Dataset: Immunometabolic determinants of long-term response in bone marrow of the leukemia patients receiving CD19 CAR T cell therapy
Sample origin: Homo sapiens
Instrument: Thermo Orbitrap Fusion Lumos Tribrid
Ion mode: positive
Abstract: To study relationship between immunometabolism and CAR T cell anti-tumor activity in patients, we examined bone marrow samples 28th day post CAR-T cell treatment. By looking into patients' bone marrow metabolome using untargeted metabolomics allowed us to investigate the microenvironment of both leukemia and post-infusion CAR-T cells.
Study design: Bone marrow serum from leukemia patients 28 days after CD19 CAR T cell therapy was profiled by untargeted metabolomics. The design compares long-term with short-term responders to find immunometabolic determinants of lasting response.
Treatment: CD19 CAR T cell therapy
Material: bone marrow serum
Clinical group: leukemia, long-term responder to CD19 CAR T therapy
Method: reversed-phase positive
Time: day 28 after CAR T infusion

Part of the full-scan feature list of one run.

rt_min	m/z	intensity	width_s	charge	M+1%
4.46	135.9454	1.0e6	9	-	-
4.48	117.9661	7.2e5	23	-	-
4.48	128.0192	6.5e5	6	-	-
4.48	247.1289	5.6e5	7	1	14
4.49	114.9710	1.0e6	11	-	-
4.49	126.9505	9.5e5	23	-	-
4.49	145.0495	8.4e5	18	-	-
4.50	149.0233	6.4e5	17	-	-
4.51	126.1364	1.2e6	39	-	-
4.53	151.0965	7.3e5	27	-	-
4.54	115.9700	8.0e5	28	-	-
4.55	163.9403	7.9e5	72	-	-
4.55	128.0192	6.6e5	9	-	-
4.57	135.9453	1.1e6	2	-	-
4.58	194.9435	9.4e5	127	-	-
4.59	145.0495	7.6e5	3	-	-
4.62	138.9860	2.2e6	17	-	-
4.62	140.9820	2.0e6	11	1	9
4.63	144.9611	1.7e6	90	-	-
4.63	126.9505	1.0e6	18	-	-
4.63	135.9453	1.0e6	3	-	-
4.63	118.9629	6.0e5	136	-	-
4.66	141.9586	3.3e6	25	-	-
4.66	299.0620	6.2e5	114	-	-
4.66	158.9767	6.2e5	149	-	-
4.69	356.0704	1.8e6	26	-	-
4.69	223.0638	1.7e6	113	-	-
4.69	357.0672	1.2e6	26	-	-
4.69	135.9454	1.0e6	6	-	-
4.69	114.9711	9.8e5	29	-	-
4.69	120.0807	8.9e5	3	-	-
4.70	204.9279	9.1e5	148	-	-
4.72	140.9820	2.0e6	7	-	-
4.72	145.0495	7.9e5	5	-	-
4.72	149.0233	6.5e5	11	-	-
4.72	128.0192	5.9e5	6	-	-
4.73	121.0841	9.9e5	2	-	-
4.73	117.9660	6.9e5	20	-	-
4.78	135.9453	8.3e5	3	-	-
4.78	115.9700	7.9e5	17	-	-
